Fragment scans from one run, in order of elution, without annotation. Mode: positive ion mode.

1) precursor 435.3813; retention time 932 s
#m/z,intensidade
98.982,66
109.104,35
149.025,90
165.016,162
165.039,41
177.111,60
193.014,999
194.013,83
195.019,62
195.122,49
198.992,40
211.024,478
239.150,208
305.138,529
306.139,73
323.152,262
323.175,55
324.160,46
337.160,43
365.183,50
365.197,39
373.808,41
421.079,80
421.085,55
421.349,76
430.141,45
433.243,51
433.364,42

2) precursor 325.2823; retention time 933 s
#m/z,intensidade
113.058,643
129.076,474
147.057,576
149.020,593
153.069,457
158.977,559
162.149,559
167.064,440
178.116,457
181.062,440
191.141,474
193.014,999
204.136,609
219.048,931
235.064,457
237.049,576
248.936,457
251.933,627
258.177,559
277.255,457
279.090,897
279.908,660
280.989,474
290.068,576
305.261,457
309.038,525
323.164,846
323.190,525

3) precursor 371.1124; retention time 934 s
#m/z,intensidade
121.065,109
145.120,119
165.023,105
167.056,340
200.103,112
225.045,158
227.132,168
267.000,188
268.979,686
274.993,122
283.032,148
285.010,729
285.024,247
286.007,204
299.057,162
299.071,112
300.058,112
303.024,445
304.019,171
355.071,999
356.069,228
357.068,129
368.429,828
369.262,168
369.296,613
369.318,129
369.428,452
369.447,155

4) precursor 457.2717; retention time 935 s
#m/z,intensidade
101.072,166
105.069,191
131.085,161
133.088,472
142.053,161
173.075,176
177.111,341
189.109,171
193.120,196
240.146,201
301.134,271
315.180,527
315.213,166
343.142,241
345.118,211
345.133,667
346.131,231
359.031,211
363.299,181
365.011,176
375.020,221
382.111,417
387.048,181
396.039,166
415.083,256
423.135,999
441.323,341
455.319,266

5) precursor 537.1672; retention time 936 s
#m/z,intensidade
166.126,155
167.059,264
177.114,278
223.063,471
223.066,358
225.042,843
225.066,160
226.048,292
268.979,269
283.029,424
285.009,542
299.062,797
299.116,269
300.070,221
327.116,203
327.199,829
345.078,174
355.071,834
356.074,189
357.070,189
359.071,240
371.101,999
372.102,278
429.145,160
479.240,584
480.280,174
502.231,174
523.400,476

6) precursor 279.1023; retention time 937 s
#m/z,intensidade
95.047,41
108.022,43
118.067,37
121.039,39
128.064,72
133.020,42
136.933,41
141.015,43
147.029,46
149.023,999
150.023,72
150.027,105
167.037,99
168.043,46
169.089,38
171.038,137
173.051,100
183.039,202
201.045,141
203.083,39
219.059,396
219.119,38
225.089,41
226.891,52
234.134,77
248.222,41
254.989,38
260.143,38

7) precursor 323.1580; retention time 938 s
#m/z,intensidade
99.079,165
105.028,299
107.095,291
122.086,236
131.063,252
137.026,181
138.051,220
140.069,165
146.101,244
148.957,236
149.131,197
165.041,165
189.128,189
193.015,999
193.125,205
200.179,197
209.120,197
211.021,370
217.048,173
219.082,236
238.061,173
255.160,212
279.907,260
284.293,197
299.906,197
305.189,228
306.222,181
321.195,173

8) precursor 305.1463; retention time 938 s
#m/z,intensidade
85.103,68
91.054,185
109.054,78
110.028,73
113.059,999
130.083,73
136.062,66
137.141,66
147.117,71
149.022,146
158.102,78
159.074,85
159.118,149
165.033,76
167.033,73
169.123,76
191.143,66
193.014,278
205.194,71
209.124,68
216.171,63
225.160,76
240.206,66
247.145,71
261.072,76
275.308,66
287.051,88
291.232,88

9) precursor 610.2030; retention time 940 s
#m/z,intensidade
87.046,45
167.056,326
168.055,65
168.064,42
169.056,48
225.039,49
239.095,447
239.111,64
239.114,58
240.092,56
267.001,53
285.011,306
285.033,74
286.003,72
299.061,445
300.061,63
303.027,93
343.128,53
355.071,999
355.102,109
356.064,214
356.077,219
357.067,97
371.101,66
373.083,162
374.081,70
418.997,68
577.135,75

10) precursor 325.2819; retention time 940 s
#m/z,intensidade
82.946,463
84.079,574
90.976,999
91.057,555
96.923,426
145.065,463
151.109,592
165.017,833
193.017,407
194.103,407
195.049,537
219.057,592
224.141,574
228.892,481
237.056,574
249.093,629
249.238,500
262.871,407
263.077,537
284.007,426
287.897,426
289.169,500
289.263,481
306.206,648
308.172,426
309.089,611
311.279,611
323.174,500

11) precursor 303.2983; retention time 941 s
#m/z,intensidade
82.067,116
83.086,116
85.104,82
113.058,999
114.061,116
137.028,142
146.106,82
161.133,101
177.991,97
188.100,119
189.886,93
191.031,97
193.018,239
214.097,104
223.166,89
229.223,86
233.073,97
236.057,108
236.952,108
252.059,116
255.884,116
260.089,97
261.951,134
267.203,101
269.186,101
287.111,93
287.152,104
301.124,86

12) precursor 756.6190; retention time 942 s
#m/z,intensidade
105.068,34
140.070,41
201.103,33
205.196,34
259.242,119
264.267,40
276.269,999
276.293,107
276.311,58
277.272,149
278.266,49
283.261,115
294.277,207
295.271,32
300.292,170
396.353,74
558.522,99
576.536,521
576.638,34
577.538,114
578.551,42
594.545,65
689.494,67
738.461,51
738.593,402
738.645,37
739.590,205
740.592,110

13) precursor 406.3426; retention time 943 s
#m/z,intensidade
106.927,36
127.144,34
129.017,31
133.081,58
133.095,41
149.020,35
149.131,34
158.073,30
159.052,46
170.097,36
195.123,306
213.130,31
233.089,35
242.119,38
243.152,31
245.058,33
255.985,35
267.195,33
270.858,33
316.962,31
347.317,36
348.152,39
360.328,999
360.387,46
361.323,238
361.332,213
361.357,33
386.312,34

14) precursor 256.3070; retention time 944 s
#m/z,intensidade
91.054,329
93.035,317
111.031,306
111.045,329
130.158,400
133.087,341
139.145,282
140.078,294
143.117,364
144.170,999
154.080,364
155.083,341
163.152,282
182.089,270
185.145,435
197.093,388
200.933,353
207.071,341
212.059,353
212.135,306
220.210,353
223.111,306
226.075,294
238.184,364
240.095,588
240.120,306
241.110,306
242.067,329

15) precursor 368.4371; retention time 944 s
#m/z,intensidade
93.069,597
108.052,333
129.074,389
133.087,361
148.071,278
149.023,763
163.099,458
176.976,403
197.102,305
200.162,389
205.209,291
220.087,305
227.128,999
228.140,305
250.911,333
253.193,278
254.151,347
257.100,278
268.977,333
279.080,361
282.152,333
300.118,389
309.237,319
319.229,375
324.256,361
324.364,430
331.154,375
350.313,541

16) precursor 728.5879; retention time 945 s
#m/z,intensidade
95.085,29
96.080,41
108.082,31
259.245,113
260.247,36
264.270,74
272.262,131
276.269,999
276.320,50
277.272,211
294.282,149
350.308,34
368.309,78
518.493,35
530.489,152
531.489,29
531.496,36
531.506,38
548.505,575
549.512,230
566.520,41
710.463,29
710.562,741
710.645,37
710.691,31
711.565,356
712.553,81
713.571,33

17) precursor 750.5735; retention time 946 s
#m/z,intensidade
87.039,796
106.064,463
108.083,623
151.993,521
157.126,536
175.131,753
198.209,507
242.195,579
284.724,681
291.161,449
292.189,608
308.737,478
320.251,999
320.398,478
371.765,463
439.328,492
497.335,565
598.440,521
615.643,507
621.372,492
680.608,449
699.127,478
730.525,492
732.544,738
744.030,536
748.526,695
748.672,449

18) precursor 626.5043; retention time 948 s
#m/z,intensidade
282.279,84
283.137,22
283.144,20
283.263,999
283.283,230
283.303,75
284.267,258
284.297,30
284.314,24
285.272,21
297.084,27
310.308,27
310.358,31
335.257,30
336.257,32
415.342,28
457.257,32
573.397,29
573.485,29
591.488,21
592.510,27
592.564,24
609.453,149
609.467,134
609.535,21
610.458,35
610.584,39
611.470,30

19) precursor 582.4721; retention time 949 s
#m/z,intensidade
133.088,29
177.112,27
209.118,23
237.117,22
250.187,22
283.230,31
283.265,999
283.297,85
284.267,131
285.272,33
563.475,29
565.414,55
565.431,142
566.442,78
580.407,21

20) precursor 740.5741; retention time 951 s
#m/z,intensidade
83.085,20
133.085,59
175.134,26
221.139,22
309.279,999
309.303,126
310.281,244
311.286,35
311.311,21
600.511,26
723.524,56
724.536,32

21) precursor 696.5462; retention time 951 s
#m/z,intensidade
89.058,32
133.086,36
309.279,999
309.325,27
309.342,33
310.283,236
679.496,106

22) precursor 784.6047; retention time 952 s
#m/z,intensidade
89.057,58
102.068,33
107.085,31
111.119,31
133.089,57
157.120,29
165.170,30
229.145,30
233.174,54
255.092,33
309.245,32
309.276,999
309.311,214
310.282,217
311.298,40
346.983,30
358.274,42
388.846,38
399.098,33
408.146,31
529.111,31
543.222,29
565.317,29
674.499,30
767.537,47
767.560,69
782.169,43
782.258,38

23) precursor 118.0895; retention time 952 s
#m/z,intensidade
72.929,86
86.097,999
115.051,157

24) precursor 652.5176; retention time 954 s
#m/z,intensidade
177.109,25
309.280,999
310.283,290
311.285,31
635.473,136
636.487,38

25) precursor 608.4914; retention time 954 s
#m/z,intensidade
89.060,31
133.085,22
167.055,45
239.095,75
285.013,57
299.067,63
303.022,24
309.280,999
309.308,76
310.283,270
311.283,28
355.071,176
356.073,45
373.085,23
418.998,31
591.449,178
592.448,39

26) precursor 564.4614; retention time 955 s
#m/z,intensidade
89.059,20
109.101,22
133.087,31
153.053,24
209.109,25
237.118,25
309.201,23
309.280,999
309.313,159
310.285,218
311.291,39
547.423,117
548.407,22
548.424,48

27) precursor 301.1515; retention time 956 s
#m/z,intensidade
89.058,242
105.066,132
113.059,999
133.070,279
137.064,154
137.152,250
177.114,169
177.147,242
191.023,220
213.048,228
216.081,184
235.879,176
237.070,279
239.151,198
242.093,220
242.892,220
265.913,235
267.102,51
271.136,147
283.053,191
285.246,95
299.167,184
299.347,103
299.365,242

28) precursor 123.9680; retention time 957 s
#m/z,intensidade
79.041,192
80.941,104
82.110,112
95.060,464
96.043,56
109.084,136
114.967,232
117.159,64
121.087,232
121.962,232
121.971,168
122.097,999

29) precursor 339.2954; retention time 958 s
#m/z,intensidade
84.044,353
93.069,666
95.086,509
97.101,529
105.072,627
117.020,627
127.077,431
139.046,490
148.015,451
161.014,548
165.011,587
177.163,490
180.107,353
181.101,490
192.021,451
193.015,999
195.128,627
196.059,451
197.156,587
203.876,509
212.202,607
221.135,451
233.232,587
276.213,372
301.068,490
319.152,490
321.313,666
337.268,509

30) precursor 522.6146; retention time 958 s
#m/z,intensidade
143.069,212
145.122,331
177.053,285
184.080,192
190.904,554
221.131,217
227.094,197
270.316,766
270.327,430
287.812,181
298.345,761
309.269,424
309.281,999
310.283,290
311.276,197
313.029,207
321.813,217
357.148,305
397.796,321
439.843,243
477.824,228
479.387,517
479.406,491
495.838,331
496.829,528
497.397,280
497.828,197
503.419,212

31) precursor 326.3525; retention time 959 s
#m/z,intensidade
81.033,563
90.981,490
94.067,418
127.087,617
145.102,418
149.023,999
169.065,436
175.121,527
175.135,382
221.092,436
223.834,581
233.171,472
247.978,454
249.228,454
263.206,418
265.010,527
267.115,509
289.216,436
291.229,527
291.916,382
295.021,563
295.208,472
302.150,418
303.109,400
306.147,382
307.082,400
308.239,545
315.278,418

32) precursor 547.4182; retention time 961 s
#m/z,intensidade
87.044,47
113.133,53
193.013,999
193.042,115
193.046,91
194.015,138
211.026,264
212.027,46
216.167,32
224.169,32
280.247,31
298.347,186
305.139,875
305.354,47
306.143,194
307.140,107
307.195,35
322.793,32
323.151,436
324.158,74
337.161,58
346.172,97
347.190,46
365.198,56
381.061,32
416.102,36
495.849,39
545.812,39

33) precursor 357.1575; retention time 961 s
#m/z,intensidade
101.059,213
135.041,228
154.050,242
161.097,588
161.125,220
177.091,463
193.066,206
212.003,213
237.060,206
249.184,756
249.195,301
250.183,558
251.190,220
253.086,228
255.026,272
255.180,206
257.132,213
258.194,220
297.073,206
304.304,242
311.192,272
323.149,220
327.051,999
330.104,228
339.053,264
341.066,397
341.145,250
355.307,213

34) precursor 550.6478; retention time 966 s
#m/z,intensidade
87.042,441
99.081,149
117.092,152
193.011,856
194.017,546
194.038,190
211.026,134
297.278,318
297.295,234
298.346,999
299.349,307
305.136,715
306.143,602
307.140,210
307.158,146
323.157,298
324.154,350
335.164,140
366.200,117
373.119,146
377.261,117
379.257,163
381.064,152
417.129,120
435.296,143
531.332,239
532.447,131
536.426,193

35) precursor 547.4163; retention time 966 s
#m/z,intensidade
87.042,83
113.135,88
117.087,33
119.084,35
157.122,55
165.020,53
193.014,999
194.015,81
203.129,80
211.025,396
211.041,50
253.073,61
298.316,32
298.345,81
305.140,719
305.174,98
305.206,43
306.142,147
323.149,688
324.154,113
346.150,53
346.162,45
346.174,33
365.198,106
381.045,38
381.063,47
495.839,47
529.378,68

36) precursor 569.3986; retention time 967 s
#m/z,intensidade
123.942,289
135.099,289
135.121,289
145.046,308
153.122,336
169.140,327
193.057,299
227.202,299
257.164,289
265.184,383
272.226,336
276.266,943
276.271,859
277.278,327
283.269,402
315.291,299
316.783,299
363.305,308
368.316,476
371.232,999
373.163,345
375.960,289
384.211,289
385.185,373
420.070,327
550.636,299
551.531,327
553.438,420

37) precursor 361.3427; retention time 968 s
#m/z,intensidade
85.100,557
97.068,524
99.084,475
128.156,524
133.091,541
141.129,459
151.117,557
152.061,491
155.106,508
156.003,524
169.196,491
175.040,541
236.879,491
237.150,442
240.080,606
242.038,459
261.171,426
268.305,917
275.260,491
301.150,426
304.916,459
309.052,442
310.142,426
314.096,426
328.053,606
336.928,442
342.308,475
359.236,999

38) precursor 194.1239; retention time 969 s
#m/z,intensidade
77.037,59
78.042,70
80.052,61
89.039,65
91.056,70
95.048,118
103.054,65
105.068,281
106.072,194
107.050,211
108.051,129
109.027,59
119.049,65
123.964,42
133.066,353
133.079,55
134.084,76
135.044,999
135.065,139
135.110,63
136.050,146
138.021,63
146.977,44
153.056,59
176.119,55
179.094,46
192.140,116
194.121,154

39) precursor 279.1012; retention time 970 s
#m/z,intensidade
111.045,42
113.015,47
115.038,57
121.034,54
122.089,44
128.061,98
129.068,115
133.023,89
134.066,64
141.009,42
149.024,896
150.032,138
153.067,103
153.076,147
171.037,54
173.055,199
177.979,110
183.037,126
187.095,44
190.072,46
192.131,44
201.048,72
201.064,44
202.057,67
209.091,49
219.056,999
220.062,103
236.083,47

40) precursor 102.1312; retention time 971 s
#m/z,intensidade
77.807,41
100.077,144
102.128,999

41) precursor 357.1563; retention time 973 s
#m/z,intensidade
111.077,477
129.081,261
139.053,465
161.102,307
162.098,409
169.099,295
171.043,318
177.116,386
181.159,363
195.043,636
195.151,295
196.068,431
201.168,556
214.168,272
234.062,261
234.885,352
237.053,295
243.897,375
264.238,295
270.146,318
275.095,363
321.302,261
322.822,284
327.051,999
338.121,341
341.060,590
355.269,885
355.284,318

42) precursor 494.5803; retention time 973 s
#m/z,intensidade
101.067,90
111.084,81
140.071,83
142.937,85
158.969,100
181.136,76
221.147,78
225.015,83
229.142,78
242.283,279
270.317,999
271.309,149
271.319,125
283.171,122
287.814,78
288.876,107
298.349,186
299.343,112
338.291,83
357.149,125
357.177,95
378.150,103
399.785,120
413.327,129
435.300,83
477.135,127
478.822,93
492.378,132

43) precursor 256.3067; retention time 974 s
#m/z,intensidade
89.064,999
93.060,435
96.918,338
109.107,741
123.128,290
130.064,451
134.064,435
141.060,371
142.055,693
142.162,371
144.176,886
145.179,500
153.067,467
161.131,467
163.148,290
181.122,500
193.193,516
198.940,354
207.168,435
208.085,435
211.021,516
213.074,516
223.095,467
225.080,290
237.001,387
240.101,419
240.163,338
250.908,306

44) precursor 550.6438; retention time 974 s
#m/z,intensidade
87.045,104
87.089,82
107.968,71
159.118,118
165.021,71
193.015,281
193.026,129
211.026,116
239.992,71
296.328,77
297.275,106
298.347,999
299.349,69
305.134,98
305.145,163
306.141,179
323.144,179
323.161,98
324.185,133
326.310,112
353.179,126
383.083,139
399.104,98
415.109,84
416.089,112
424.935,71
530.508,77
548.525,116

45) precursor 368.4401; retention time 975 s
#m/z,intensidade
109.065,658
129.990,585
133.102,536
138.042,707
147.118,609
157.124,682
158.112,804
165.088,902
175.034,877
193.153,634
196.109,780
207.090,609
209.224,780
213.182,609
219.069,853
223.095,804
231.086,585
242.901,756
271.983,536
307.230,682
324.127,658
324.322,999
327.135,536
329.237,536
331.282,707
349.033,780
349.225,561
352.304,707

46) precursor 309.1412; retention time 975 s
#m/z,intensidade
70.940,333
108.081,805
133.080,860
145.103,999
148.089,805
149.026,610
167.039,222
167.053,888
179.084,555
183.111,666
191.029,777
193.091,749
195.102,250
202.079,749
216.922,749
218.068,721
221.140,583
246.106,832
247.231,888
249.125,805
251.098,583
277.112,777
278.150,694
279.241,583
287.199,194
293.231,666
301.060,527

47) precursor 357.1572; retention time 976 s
#m/z,intensidade
85.029,94
109.993,79
125.060,88
130.085,101
150.989,88
161.105,123
165.086,94
168.951,101
170.093,101
180.889,85
211.041,101
220.869,88
239.033,94
288.157,79
293.184,97
300.057,123
301.204,116
309.041,88
309.057,79
311.311,91
318.108,79
319.070,97
327.050,305
341.055,82
341.070,163
342.079,82
355.155,999
355.281,94

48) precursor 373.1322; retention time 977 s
#m/z,intensidade
93.057,224
129.058,431
133.091,200
161.053,232
162.143,200
167.055,312
179.139,344
183.219,264
198.204,264
206.894,200
206.925,304
243.928,216
253.215,519
269.017,232
283.030,264
287.023,224
288.162,240
307.208,240
326.070,296
327.055,232
339.202,200
353.109,248
354.212,264
355.074,216
357.145,999
358.077,240
371.167,320
371.187,216

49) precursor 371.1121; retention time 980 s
#m/z,intensidade
101.056,229
134.986,205
145.004,254
191.002,237
191.021,205
205.117,254
225.038,246
225.224,205
227.125,303
236.971,246
247.070,262
253.234,237
253.254,221
254.249,221
271.244,213
285.012,999
317.290,221
327.226,246
331.190,205
342.331,205
355.062,270
356.058,229
357.064,213
368.427,950
369.146,221
369.425,540
369.435,565
369.458,631

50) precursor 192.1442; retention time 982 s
#m/z,intensidade
80.054,137
88.037,128
88.973,37
89.038,128
91.053,142
93.075,87
105.027,37
105.070,999
107.054,371
110.910,78
111.916,46
119.050,64
120.053,151
121.028,69
121.066,133
133.067,980
134.069,417
135.021,92
135.044,949
135.069,50
165.210,69
167.946,82
169.035,41
176.073,101
176.099,55
192.142,555
192.147,481

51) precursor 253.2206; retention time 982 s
#m/z,intensidade
119.085,120
121.056,177
127.073,156
134.061,142
136.076,142
138.125,205
143.064,85
144.181,283
163.127,227
173.079,234
178.079,220
182.085,227
191.169,262
192.970,92
196.967,999
197.114,276
198.023,78
207.086,135
207.146,205
234.151,92
236.086,135
236.126,198
238.063,149
241.992,475
242.022,142
250.988,170
251.049,191
251.076,142
